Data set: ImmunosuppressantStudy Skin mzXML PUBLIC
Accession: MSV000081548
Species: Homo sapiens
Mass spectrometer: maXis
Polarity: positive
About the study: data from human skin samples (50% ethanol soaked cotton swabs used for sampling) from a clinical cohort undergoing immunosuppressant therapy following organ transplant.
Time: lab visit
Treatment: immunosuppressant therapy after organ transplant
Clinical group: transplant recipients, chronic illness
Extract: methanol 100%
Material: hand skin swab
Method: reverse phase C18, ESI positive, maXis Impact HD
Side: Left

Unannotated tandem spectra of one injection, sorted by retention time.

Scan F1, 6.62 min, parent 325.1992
Product m/z,Relative
325.195,14
187.227,12
186.222,100
184.211,8
184.190,2
152.061,2
151.111,3

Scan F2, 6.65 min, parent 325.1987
Product m/z,Relative
305.195,3
210.140,3
209.131,3
201.123,3
195.099,4
187.228,14
186.222,100
185.800,4
184.206,9
184.178,4
147.979,3
135.089,3
107.051,4

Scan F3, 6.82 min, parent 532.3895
Product m/z,Relative
532.388,100
529.349,8
529.276,6
473.248,6
457.348,7
449.315,7
342.308,5
329.224,6
312.292,11
311.295,35
298.173,6
273.180,7
265.142,6
263.156,6
262.159,7
239.140,7
235.131,6
209.117,8
191.187,6
187.109,6
184.078,6
149.131,6
139.072,7
135.115,6
134.978,8
125.130,7
102.091,20
97.105,7

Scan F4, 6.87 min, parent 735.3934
Product m/z,Relative
735.393,100
733.447,7
733.435,6
732.404,3
664.404,3
636.468,3
635.478,5
633.451,6
601.433,4
549.346,3
546.338,3
475.356,4
417.270,3
411.368,3
371.247,3
319.123,3
313.275,3
295.185,5
281.100,3
271.117,3
270.306,3
251.121,3
234.165,4
228.123,5
206.038,4
191.110,6
173.138,4
109.122,3

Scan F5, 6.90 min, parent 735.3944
Product m/z,Relative
735.394,100
733.430,12
732.451,6
731.505,6
635.460,8
634.453,5
633.448,7
616.489,4
615.454,5
419.238,4
395.255,4
393.257,5
391.283,6
391.172,5
390.290,7
389.269,14
312.167,5
303.152,5
294.922,5
228.133,7
227.129,5
226.168,5
216.044,5
195.122,5
149.056,4
141.989,6
133.086,7
109.101,4

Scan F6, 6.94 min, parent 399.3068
Product m/z,Relative
399.307,100
325.160,5
312.308,4
311.296,12
297.312,4
296.296,42
283.249,5
254.039,5
243.211,6
213.119,7
177.083,6
175.149,8
173.130,5
163.145,5
162.140,5
161.137,5
159.116,7
147.118,5
134.107,5
128.063,5
127.109,5
109.101,6
107.068,5

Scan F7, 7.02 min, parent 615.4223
Product m/z,Relative
615.420,100
605.841,10
474.258,7
421.241,7
357.243,6
356.073,7
351.230,7
345.203,9
342.208,7
327.203,7
315.151,6
311.127,9
309.224,7
299.162,7
295.117,10
261.193,8
237.149,7
235.147,11
213.116,7
203.127,8
193.088,7
189.163,8
185.132,8
161.109,8
153.154,8
143.114,7
137.134,8
82.941,9

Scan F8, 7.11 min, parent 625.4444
Product m/z,Relative
625.443,3
623.436,3
623.030,38
622.028,100
558.016,3
541.012,3
540.004,11
477.992,6
455.989,6
437.340,8
420.342,4
419.329,3
415.978,3
414.978,3
409.343,3
393.970,8
357.271,3
289.944,3
251.196,3
248.986,3
228.182,3
227.181,3
215.146,3
199.156,6
185.133,3
171.121,3
167.104,3
149.134,3

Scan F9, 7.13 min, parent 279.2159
Product m/z,Relative
205.196,3
171.921,3
168.089,2
167.089,7
166.087,36
153.068,3
152.067,20
151.063,100
150.976,2
150.055,10
149.138,3
149.097,2
147.122,3
147.081,3
134.060,10
132.927,3
122.095,3
108.077,2
107.072,4
93.069,3

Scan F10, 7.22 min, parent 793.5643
Product m/z,Relative
793.564,100
791.516,3
790.467,2
771.435,2
757.420,2
537.376,2
503.339,2
475.273,3
433.146,5
391.192,5
362.277,2
325.174,2
312.301,2
311.294,4
305.128,2
279.237,2
232.197,2
223.132,3
205.135,2
184.070,6
174.158,2
173.154,3
165.097,2
153.053,2
112.119,2
109.101,2
107.060,3
99.079,2

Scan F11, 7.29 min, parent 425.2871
Product m/z,Relative
425.287,100
423.476,3
355.261,3
353.155,3
325.328,5
324.323,17
323.308,4
322.313,5
320.317,2
296.140,2
281.176,4
257.230,3
232.213,3
193.129,4
179.180,3
169.103,3
157.092,3
152.008,3
149.151,3
145.099,2
131.083,3
111.079,2
105.074,3
93.072,3
81.069,4
44.933,3

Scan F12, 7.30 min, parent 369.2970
Product m/z,Relative
369.297,100
331.235,5
324.328,6
283.127,4
271.167,5
268.259,5
132.093,4
85.065,4
